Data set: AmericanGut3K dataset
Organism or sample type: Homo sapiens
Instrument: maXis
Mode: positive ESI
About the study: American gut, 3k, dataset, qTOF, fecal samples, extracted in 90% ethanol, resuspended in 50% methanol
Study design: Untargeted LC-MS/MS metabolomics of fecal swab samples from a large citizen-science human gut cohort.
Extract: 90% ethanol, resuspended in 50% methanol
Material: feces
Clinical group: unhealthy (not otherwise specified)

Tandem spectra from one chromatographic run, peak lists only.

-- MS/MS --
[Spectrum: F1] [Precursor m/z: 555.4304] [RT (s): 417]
#m/z	abundance
89.059	345
133.084	338
177.110	256
255.231	10000
256.234	1769
257.237	235
537.398	1743
538.402	597
553.333	426
555.430	609

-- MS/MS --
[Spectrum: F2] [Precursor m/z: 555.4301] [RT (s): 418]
#m/z	abundance
89.059	211
133.085	367
255.231	10000
256.235	1904
537.399	1262
538.403	706
553.332	453
555.431	570

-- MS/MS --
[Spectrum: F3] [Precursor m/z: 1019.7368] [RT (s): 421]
#m/z	abundance
123.116	242
142.026	10000
143.028	405
148.122	357
161.131	323
169.101	262
187.146	252
223.150	235
369.350	1555
370.355	715
427.301	208
510.371	1498
511.376	858
663.378	286
723.421	293
843.456	456
903.469	242
963.498	408
1016.632	201
1017.628	218
1019.743	1654

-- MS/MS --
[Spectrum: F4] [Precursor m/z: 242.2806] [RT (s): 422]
#m/z	abundance
85.099	470
86.103	102
127.155	84
145.149	96
181.001	99
223.210	58
227.033	58
242.283	10000

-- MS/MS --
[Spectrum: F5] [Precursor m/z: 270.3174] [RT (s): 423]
#m/z	abundance
83.085	644
211.212	1196
229.217	529
230.198	391
239.115	1840
247.234	690
253.213	552
270.316	10000

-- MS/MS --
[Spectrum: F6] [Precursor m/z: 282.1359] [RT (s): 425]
#m/z	abundance
183.095	845
206.084	988
208.100	1079
209.109	689
213.090	871
214.103	2119
215.106	676
222.116	2457
229.117	1313
231.116	1898
241.124	3550
242.127	936
243.120	3276
250.126	703
251.967	650
252.082	806
252.126	10000
253.128	2979
259.127	1144
264.125	2886
265.129	780
282.133	2496

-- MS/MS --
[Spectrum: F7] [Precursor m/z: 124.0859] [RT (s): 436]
#m/z	abundance
123.774	411
124.039	1697
124.085	10000

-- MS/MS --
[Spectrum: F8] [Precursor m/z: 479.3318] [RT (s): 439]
#m/z	abundance
80.053	659
99.116	576
116.062	494
117.067	626
120.079	742
133.086	494
166.088	560
173.080	544
185.109	527
226.041	643
243.175	494
269.242	511
273.239	494
283.176	626
283.260	1104
303.227	643
377.265	494
404.823	511
405.337	576
442.369	527
477.343	1252
479.332	10000

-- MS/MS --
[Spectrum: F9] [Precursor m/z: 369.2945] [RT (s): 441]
#m/z	abundance
83.082	482
85.076	518
86.095	741
130.056	500
131.086	482
133.104	981
147.117	1130
161.130	518
177.108	574
183.113	463
187.145	648
201.166	407
206.197	611
261.261	611
295.102	426
308.264	500
310.304	518
350.345	482
352.361	778
367.337	463
367.374	1074
369.297	10000

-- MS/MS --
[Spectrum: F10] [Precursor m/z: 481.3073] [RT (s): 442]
#m/z	abundance
85.064	829
89.059	775
115.075	802
126.087	1069
133.082	2219
134.087	1069
177.113	1792
178.106	909
189.166	775
239.234	883
272.143	829
283.232	1256
283.261	8369
286.276	883
339.288	909
397.308	883
400.082	802
463.300	1123
463.386	1310
476.670	909
479.333	7676
481.310	10000

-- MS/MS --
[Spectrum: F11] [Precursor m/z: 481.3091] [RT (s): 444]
#m/z	abundance
89.059	1609
102.066	1085
109.100	678
119.075	543
121.082	562
157.099	543
221.133	640
227.077	737
238.203	581
239.219	601
273.225	698
282.227	678
283.263	3604
291.203	678
338.336	581
432.359	601
437.110	814
447.316	640
467.502	717
469.769	853
479.322	1337
481.308	10000

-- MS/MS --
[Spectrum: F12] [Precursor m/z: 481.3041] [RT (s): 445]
#m/z	abundance
76.077	919
98.983	787
121.067	709
124.037	4331
157.126	735
166.081	892
173.016	1287
174.968	1102
212.202	1155
221.052	1181
223.189	971
239.237	735
246.167	682
255.187	682
266.121	735
283.263	5513
341.135	814
442.490	709
461.291	761
478.335	1497
479.346	3308
481.308	10000

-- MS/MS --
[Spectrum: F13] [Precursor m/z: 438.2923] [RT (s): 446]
#m/z	abundance
89.060	1508
96.082	1088
98.982	1649
133.083	2210
159.117	1754
173.139	948
173.157	982
234.230	1263
240.238	1017
242.148	982
283.267	2210
301.283	1543
317.254	1052
318.254	1649
348.902	1193
358.908	1157
377.264	5051
391.095	1438
419.344	2386
420.328	1088
436.350	2141
438.291	10000

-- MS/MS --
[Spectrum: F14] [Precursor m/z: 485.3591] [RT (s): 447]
#m/z	abundance
84.079	732
87.045	975
105.069	1084
111.080	894
124.042	677
142.051	704
149.132	1626
168.102	1003
182.128	813
199.126	1273
235.161	975
291.196	732
313.266	786
317.246	894
336.326	704
364.240	948
368.188	732
391.285	704
466.374	867
483.364	1490
483.408	786
485.362	10000

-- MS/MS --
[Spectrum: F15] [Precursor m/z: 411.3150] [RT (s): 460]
#m/z	abundance
118.081	240
119.083	247
124.120	263
132.058	240
173.092	1283
174.102	240
187.128	240
191.104	1471
211.107	225
211.150	323
286.351	338
287.237	240
289.281	247
297.268	300
297.307	390
317.290	285
363.337	330
393.314	525
395.333	1433
396.342	308
409.286	458
411.309	10000

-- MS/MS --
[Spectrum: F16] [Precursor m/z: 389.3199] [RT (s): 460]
#m/z	abundance
119.083	639
121.062	934
135.079	590
149.107	1475
151.068	983
180.125	1179
197.139	639
210.991	762
223.203	590
273.991	639
283.213	540
283.262	10000
284.274	1499
359.289	811
370.282	811
371.341	688
373.356	1769
375.189	786
387.209	614
387.249	712
387.317	614
387.365	836

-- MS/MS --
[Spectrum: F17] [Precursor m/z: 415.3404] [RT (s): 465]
#m/z	abundance
89.062	919
119.083	2047
120.081	2100
135.079	1076
151.095	866
166.084	1076
174.107	787
191.141	814
228.146	971
243.202	866
268.225	945
273.209	1024
283.270	840
287.230	866
293.179	866
309.275	10000
310.281	1837
386.313	761
395.274	761
395.329	4463
396.338	3491
413.343	866

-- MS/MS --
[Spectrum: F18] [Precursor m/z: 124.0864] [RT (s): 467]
#m/z	abundance
102.929	1078
124.084	10000

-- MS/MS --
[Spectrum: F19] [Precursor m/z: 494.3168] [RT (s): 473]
#m/z	abundance
87.044	1142
89.063	1869
98.984	1488
126.017	1349
133.086	1349
139.151	1072
153.124	1315
173.063	1038
177.107	1177
183.177	900
211.144	900
221.143	1038
229.138	1177
233.179	934
263.233	1177
280.121	1107
311.291	10000
312.297	2214
364.204	1003
366.329	934
387.303	1211
416.229	969

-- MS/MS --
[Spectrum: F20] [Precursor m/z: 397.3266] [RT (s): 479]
#m/z	abundance
123.118	409
125.132	579
135.120	409
140.070	460
145.100	443
161.132	562
175.145	596
199.149	613
214.184	545
227.139	460
268.202	426
282.134	443
309.286	869
311.299	579
328.096	477
336.253	477
353.229	443
362.281	579
373.759	443
380.298	426
395.321	477
397.331	10000

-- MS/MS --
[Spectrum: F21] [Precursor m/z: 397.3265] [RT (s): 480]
#m/z	abundance
95.085	997
99.040	637
135.114	637
157.097	693
170.105	720
171.114	526
187.149	1025
218.190	942
266.282	582
267.171	693
284.230	637
296.301	914
299.158	776
309.278	499
311.236	748
325.248	526
338.350	554
349.137	554
395.171	665
395.302	471
395.356	1136
397.328	10000

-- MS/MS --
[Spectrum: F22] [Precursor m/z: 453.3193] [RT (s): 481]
#m/z	abundance
85.027	650
121.058	525
143.055	650
190.144	550
207.118	575
235.077	650
256.231	500
278.959	675
285.163	800
311.307	500
313.267	500
351.335	1075
367.133	725
433.283	750
435.306	825
436.269	525
437.292	500
447.193	575
450.384	500
451.294	700
451.340	1475
453.321	10000

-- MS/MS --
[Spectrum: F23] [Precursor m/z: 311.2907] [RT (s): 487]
#m/z	abundance
81.069	2105
83.083	5000
85.101	1841
96.090	2105
114.097	1907
119.083	2105
138.052	1512
158.149	2236
168.143	1973
182.084	1841
239.240	1316
268.267	2367
270.277	10000
271.280	1447
291.883	1710
309.318	8549

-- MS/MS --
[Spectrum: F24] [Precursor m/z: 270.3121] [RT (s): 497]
#m/z	abundance
95.082	377
98.094	575
99.117	592
107.085	521
158.153	341
198.086	592
200.860	575
210.219	521
213.105	377
270.313	10000

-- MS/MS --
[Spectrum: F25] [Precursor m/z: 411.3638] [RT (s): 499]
#m/z	abundance
93.070	646
113.097	598
122.107	598
142.022	694
167.130	789
170.109	670
185.126	622
186.220	622
189.130	622
221.224	622
242.209	1077
243.119	694
268.798	646
301.213	814
318.705	1364
372.806	814
391.384	622
392.120	646
395.333	1028
409.242	1124
409.361	1388
411.364	10000

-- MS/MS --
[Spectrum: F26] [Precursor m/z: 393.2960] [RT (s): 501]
#m/z	abundance
81.070	1031
94.070	790
97.099	756
133.082	1100
139.089	721
144.087	687
149.020	1581
150.025	962
185.137	825
199.051	825
264.058	721
300.817	1065
313.210	825
347.341	1168
374.363	721
377.182	894
391.313	2920
391.364	10000
393.302	5669

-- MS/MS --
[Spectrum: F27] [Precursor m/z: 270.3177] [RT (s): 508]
#m/z	abundance
85.100	9029
123.117	8063
172.075	7418
213.124	10000

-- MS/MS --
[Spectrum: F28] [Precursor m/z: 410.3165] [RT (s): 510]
#m/z	abundance
81.069	1476
82.943	873
95.086	1144
109.099	1476
123.113	783
137.058	1024
148.127	783
151.073	2260
152.080	1476
179.178	934
187.065	783
190.093	964
204.178	844
206.119	964
227.187	753
231.138	873
250.057	753
261.159	1024
344.254	903
375.320	1416
391.353	1024
410.312	10000

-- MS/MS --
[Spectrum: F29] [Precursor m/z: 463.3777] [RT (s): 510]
#m/z	abundance
83.053	275
83.087	657
85.108	282
120.079	457
123.078	244
125.062	500
127.074	926
139.074	1683
142.031	238
166.085	1039
177.116	350
205.156	332
250.137	206
301.293	263
319.308	444
347.332	858
349.340	213
350.263	225
445.367	2666
446.374	526
447.407	413
463.378	10000

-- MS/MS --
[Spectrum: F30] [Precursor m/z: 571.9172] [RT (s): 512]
#m/z	abundance
81.030	3860
87.044	1556
115.111	6587
116.114	1663
117.090	5459
147.114	1300
173.153	6143
174.155	2153
175.130	4585
185.130	2111
214.155	8208
231.192	4436
233.171	3220
243.178	2495
251.196	1385
272.200	1194
369.259	1300
427.320	1343
429.287	1962
557.466	3774
569.400	10000
570.410	4946

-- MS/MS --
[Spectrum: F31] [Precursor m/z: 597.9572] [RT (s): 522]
#m/z	abundance
81.030	2952
101.092	1880
115.109	6328
117.090	5171
173.152	10000
175.130	1234
185.131	2981
214.151	3804
231.193	2717
233.174	2629
243.177	1732
272.197	2644
289.235	1410
299.255	1381
339.327	6211
340.329	2056
429.282	1586
487.323	1366
577.464	1293
578.472	1792
595.422	1381
595.497	2629

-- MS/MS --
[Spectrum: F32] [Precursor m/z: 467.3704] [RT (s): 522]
#m/z	abundance
84.086	500
86.097	370
98.980	316
170.132	316
173.154	327
183.062	359
227.199	294
229.216	511
289.216	316
323.269	348
340.295	283
343.361	414
345.319	446
357.061	337
385.320	348
412.214	272
423.331	381
452.716	294
464.449	294
465.196	381
465.385	1230
467.373	10000

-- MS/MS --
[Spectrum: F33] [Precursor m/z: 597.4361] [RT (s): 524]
#m/z	abundance
81.031	1993
87.045	814
101.095	941
115.110	4561
117.089	1627
173.154	4082
185.133	2106
214.157	1100
231.195	1292
233.174	1364
243.175	806
279.232	1316
281.252	925
289.236	1005
299.260	670
339.326	2225
340.326	853
487.326	702
577.473	694
594.491	2177
594.601	925
597.436	10000

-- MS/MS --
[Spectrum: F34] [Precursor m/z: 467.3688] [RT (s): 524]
#m/z	abundance
149.131	424
177.162	512
183.140	742
225.057	495
229.220	530
230.210	424
237.245	442
239.147	389
261.174	530
285.190	548
313.268	424
347.327	654
348.223	442
407.192	406
421.333	636
446.373	459
449.874	760
451.323	477
453.480	671
465.205	442
465.440	406
467.372	10000

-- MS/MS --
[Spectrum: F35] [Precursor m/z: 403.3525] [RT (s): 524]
#m/z	abundance
109.097	769
123.045	1893
135.117	977
137.059	828
139.040	917
151.097	740
173.128	769
175.084	799
189.073	592
195.117	769
200.155	681
222.157	917
255.157	681
305.251	651
340.276	473
389.257	533
401.361	473
403.354	10000

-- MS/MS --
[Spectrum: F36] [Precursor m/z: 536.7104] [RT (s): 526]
#m/z	abundance
81.032	2102
117.091	3064
121.100	1051
175.135	1231
198.908	2372
199.919	1292
215.145	1802
223.135	1171
225.057	1051
231.978	991
233.173	2133
255.035	991
255.154	1351
281.288	1921
282.278	10000
283.249	1081
283.282	2133
331.217	1321
339.326	1081
363.182	1021
371.095	1802
534.403	1742

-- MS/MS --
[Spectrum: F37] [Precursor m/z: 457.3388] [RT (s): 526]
#m/z	abundance
85.026	1814
97.099	622
117.086	622
119.089	803
144.099	674
171.115	751
173.133	622
187.070	881
210.088	777
219.210	570
227.204	570
246.235	725
250.253	829
269.222	648
284.240	648
314.273	1036
329.325	674
353.281	881
390.239	881
454.315	674
455.228	648
457.345	10000

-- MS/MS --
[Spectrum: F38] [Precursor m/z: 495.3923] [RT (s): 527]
#m/z	abundance
87.045	459
89.059	459
97.103	561
98.982	10000
120.961	408
140.108	544
145.108	459
155.107	816
163.112	408
241.099	408
267.173	4897
430.326	510
434.388	476
435.364	2142
436.292	408
436.360	782
455.271	595
457.274	969
493.214	663
493.365	850
493.554	595
495.387	595

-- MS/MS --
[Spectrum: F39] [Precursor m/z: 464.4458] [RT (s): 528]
#m/z	abundance
83.082	1826
85.099	867
98.982	2074
121.063	743
200.195	1362
219.097	805
229.228	1022
236.237	2571
237.097	774
247.232	1053
252.265	1270
253.283	743
257.164	959
264.186	867
264.269	10000
265.276	3096
282.285	2136
283.181	1022
284.274	867
299.065	1733
445.369	743
464.447	7461

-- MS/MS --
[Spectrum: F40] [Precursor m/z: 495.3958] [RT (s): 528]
#m/z	abundance
80.971	342
98.983	10000
116.994	827
136.100	441
146.102	331
155.009	673
233.158	309
233.198	353
257.194	353
267.170	2139
268.185	353
279.153	408
283.174	353
285.185	1367
329.795	309
401.331	342
435.360	3384
436.360	595
437.361	397
457.339	606
492.216	353
493.370	640

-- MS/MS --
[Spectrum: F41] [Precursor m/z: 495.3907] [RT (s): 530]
#m/z	abundance
85.107	418
87.047	279
98.983	10000
121.103	365
151.020	290
203.125	365
233.180	300
253.197	322
265.270	311
267.170	2563
268.174	300
307.141	311
320.226	279
375.247	290
375.371	376
429.312	472
435.360	2350
436.360	1116
457.338	569
476.452	354
492.443	300
493.497	300

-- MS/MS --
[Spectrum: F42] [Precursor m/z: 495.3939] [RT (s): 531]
#m/z	abundance
80.973	274
87.044	284
89.059	245
98.983	10000
122.062	274
123.116	313
133.085	245
149.132	255
155.017	343
219.206	294
267.173	2546
268.179	568
280.293	264
286.185	255
377.359	333
435.361	3311
436.361	705
438.054	274
454.351	304
454.407	294
457.337	470
478.471	255

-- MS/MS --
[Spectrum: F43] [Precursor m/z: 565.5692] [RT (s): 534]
#m/z	abundance
83.085	870
87.046	665
215.156	614
238.253	682
259.860	665
264.267	785
281.293	1194
282.277	7852
283.282	1775
299.307	4761
309.334	1160
310.251	682
310.311	10000
311.312	1826
327.337	2644
432.200	717
545.494	1177
547.436	768
562.507	853
563.362	751
563.508	2286
565.568	9556

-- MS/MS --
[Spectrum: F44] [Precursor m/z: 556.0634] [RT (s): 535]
#m/z	abundance
81.029	2314
115.074	1483
117.090	10000
118.098	1454
124.086	9468
125.068	1246
147.117	1098
175.130	5015
186.123	4509
215.144	2729
233.173	4629
264.261	1810
267.286	1098
291.218	1068
349.255	1216
435.360	1098
523.457	1216
536.506	1632
539.405	1187
553.843	1216
554.441	1514
554.503	1543

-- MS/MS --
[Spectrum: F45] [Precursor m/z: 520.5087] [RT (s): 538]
#m/z	abundance
75.098	562
85.065	643
123.114	663
125.130	562
161.099	582
168.100	623
207.117	683
240.135	582
248.244	663
252.273	562
256.259	964
264.269	10000
265.264	803
265.284	723
282.287	1326
291.081	582
478.292	602
502.495	663
503.505	984
517.327	1547
517.384	803
520.514	6504

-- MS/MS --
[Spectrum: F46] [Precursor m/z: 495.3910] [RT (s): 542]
#m/z	abundance
98.983	10000
99.116	283
100.986	566
116.995	898
236.233	898
250.247	420
264.271	878
267.174	3328
268.176	478
278.285	302
300.118	322
321.081	302
359.363	293
424.296	332
435.364	1581
436.363	742
453.343	488
457.342	1219
478.468	751
479.466	381
493.223	585
493.552	956

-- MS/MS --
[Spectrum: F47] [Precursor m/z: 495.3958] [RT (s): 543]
#m/z	abundance
98.983	10000
99.986	268
116.995	228
121.014	244
175.136	455
211.101	220
236.240	1236
237.240	220
250.247	618
255.248	268
265.268	260
267.171	1797
268.172	496
285.180	244
399.786	276
435.363	1862
436.362	366
457.327	374
460.439	325
478.461	439
479.480	236
493.328	236

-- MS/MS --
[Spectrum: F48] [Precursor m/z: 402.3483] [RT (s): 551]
#m/z	abundance
95.085	864
109.106	663
111.038	692
121.066	1614
136.051	2421
137.058	6572
138.066	2162
157.103	634
163.112	1124
177.089	7207
191.102	922
192.129	836
199.150	1066
205.123	750
254.252	720
274.219	634
299.157	807
300.176	750
385.196	807
400.363	2507
400.400	778
402.350	10000

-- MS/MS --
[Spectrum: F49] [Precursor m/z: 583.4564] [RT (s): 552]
#m/z	abundance
89.063	310
117.092	714
137.105	231
204.156	252
236.249	295
282.245	324
282.279	447
300.287	324
356.090	245
371.233	375
409.759	238
409.813	267
545.369	288
546.520	295
557.988	252
558.019	288
562.525	238
564.527	303
581.440	2155
581.541	432
581.608	295
583.455	10000

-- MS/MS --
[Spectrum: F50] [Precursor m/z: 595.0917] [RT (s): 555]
#m/z	abundance
87.044	2432
115.074	1459
117.090	10000
137.105	1003
143.010	1155
175.132	6138
186.124	3010
204.151	1246
206.140	1307
215.147	3708
233.176	1975
244.171	1003
264.265	1581
273.188	1125
298.310	1763
309.239	1125
310.311	1702
311.314	3284
327.336	1428
355.072	1763
592.389	1489
593.357	1367

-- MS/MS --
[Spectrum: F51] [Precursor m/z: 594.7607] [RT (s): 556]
#m/z	abundance
99.079	3711
101.097	1636
117.090	10000
133.091	1257
139.909	1289
175.128	2264
186.121	4026
203.129	1353
215.141	3835
233.176	1949
251.181	1383
273.180	1353
291.209	1383
309.323	1792
310.309	3647
311.314	1353
313.197	1887
327.334	2170
349.257	1383
465.342	1447
577.527	1792
592.502	1415

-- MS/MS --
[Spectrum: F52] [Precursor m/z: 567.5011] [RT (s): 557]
#m/z	abundance
137.104	214
235.236	274
281.293	887
282.237	294
282.279	9736
283.283	1893
299.304	1400
300.312	314
309.325	1685
310.237	219
310.310	8159
311.312	2142
312.318	409
327.335	1978
328.342	339
564.399	249
565.330	239
565.434	1006
565.567	10000
567.501	682

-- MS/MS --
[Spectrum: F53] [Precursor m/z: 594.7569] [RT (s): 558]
#m/z	abundance
81.032	2524
83.084	1327
108.085	1454
115.072	1582
117.090	10000
124.092	893
175.132	7524
186.121	1658
205.155	1021
215.143	2397
233.171	4438
255.156	1021
265.276	1479
271.869	1122
273.184	1327
291.220	1887
299.067	1174
310.310	1938
500.339	1097
592.357	1174
592.476	1250
592.523	1071

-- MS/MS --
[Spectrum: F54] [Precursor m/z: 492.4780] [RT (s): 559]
#m/z	abundance
83.083	520
98.984	4778
99.083	423
116.995	693
224.232	1647
228.230	488
236.236	10000
237.237	1517
238.251	498
254.247	1874
256.270	347
264.269	5210
265.268	1149
267.171	1181
282.277	856
382.374	390
435.357	1235
436.367	932
454.331	455
474.464	1149
490.337	368
492.479	7690

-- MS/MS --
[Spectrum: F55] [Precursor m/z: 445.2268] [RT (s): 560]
#m/z	abundance
89.060	1336
117.093	1089
167.059	1238
177.105	1336
187.112	1436
218.123	792
221.076	1139
221.129	792
241.231	1089
313.200	1385
314.344	1139
319.295	940
361.027	1139
383.222	891
399.234	2177
403.373	1682
427.352	1139
441.308	1584
443.340	10000

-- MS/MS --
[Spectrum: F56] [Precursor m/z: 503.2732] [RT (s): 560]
#m/z	abundance
95.083	587
119.090	950
122.104	922
165.089	587
177.162	894
217.184	643
218.148	503
312.188	531
334.156	670
339.284	559
381.306	503
397.312	531
399.230	1396
401.249	559
414.846	698
445.332	922
455.213	643
457.283	670
460.328	643
501.163	559
501.339	4246
503.278	10000

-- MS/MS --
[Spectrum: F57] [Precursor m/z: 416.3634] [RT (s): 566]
#m/z	abundance
107.082	969
115.049	854
119.084	2563
122.071	854
149.094	656
150.065	1311
151.075	7891
152.081	3904
163.102	1111
177.082	940
191.104	1852
195.133	912
205.114	741
206.123	969
219.137	969
233.154	627
313.201	712
325.364	656
371.214	741
396.286	712
414.373	7437
416.365	10000

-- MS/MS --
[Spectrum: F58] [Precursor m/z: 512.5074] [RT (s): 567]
#m/z	abundance
111.111	1270
240.266	1349
241.270	1469
242.222	1270
252.266	3135
253.258	1310
256.260	3611
270.280	4919
271.277	1508
281.304	1270
283.276	2262
284.294	3809
307.288	1508
411.275	1349
453.194	1389
476.479	1984
492.481	3491
494.489	10000
495.492	2183
509.810	1469
510.425	4285
512.503	7856

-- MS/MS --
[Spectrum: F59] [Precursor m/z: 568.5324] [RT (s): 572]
#m/z	abundance
81.070	424
254.283	1267
264.266	1272
266.283	2043
267.229	1833
280.300	341
282.279	497
284.256	424
284.295	3096
298.307	331
299.301	341
308.296	336
310.311	1087
534.523	629
550.520	10000
551.521	3394
552.534	2998
553.534	970
565.560	638
566.513	346
566.574	853
568.531	8843

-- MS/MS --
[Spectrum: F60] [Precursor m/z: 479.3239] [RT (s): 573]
#m/z	abundance
80.972	345
93.068	299
98.983	10000
99.989	264
116.995	460
132.083	310
135.062	310
169.102	402
173.120	437
221.108	322
231.146	402
240.155	310
248.778	379
267.170	1196
282.280	299
282.314	299
311.129	299
311.226	345
357.176	299
435.357	735
435.404	379
479.328	4426

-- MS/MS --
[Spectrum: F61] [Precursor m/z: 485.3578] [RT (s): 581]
#m/z	abundance
137.110	806
144.096	839
223.201	1387
232.124	645
250.237	1064
256.257	774
259.237	774
265.119	548
298.266	742
301.293	936
399.193	645
423.349	806
425.335	548
444.988	936
471.346	548
482.249	1064
482.283	548
482.412	1677
483.265	3904
483.354	936
485.357	10000

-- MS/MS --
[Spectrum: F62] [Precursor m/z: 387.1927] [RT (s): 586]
#m/z	abundance
109.102	1677
177.141	1491
267.245	1367
341.193	2113
343.109	1677
345.315	2113
372.306	994
378.337	1616
385.257	10000
385.353	1554

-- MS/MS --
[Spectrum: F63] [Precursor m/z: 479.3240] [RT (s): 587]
#m/z	abundance
85.028	711
90.062	757
98.984	6055
100.985	642
137.076	688
142.924	642
153.057	780
207.032	573
209.082	596
267.181	1147
284.285	619
297.213	551
311.143	711
347.104	848
419.240	734
432.365	848
433.241	688
476.499	619
476.972	551
477.303	917
477.442	1009
479.325	10000
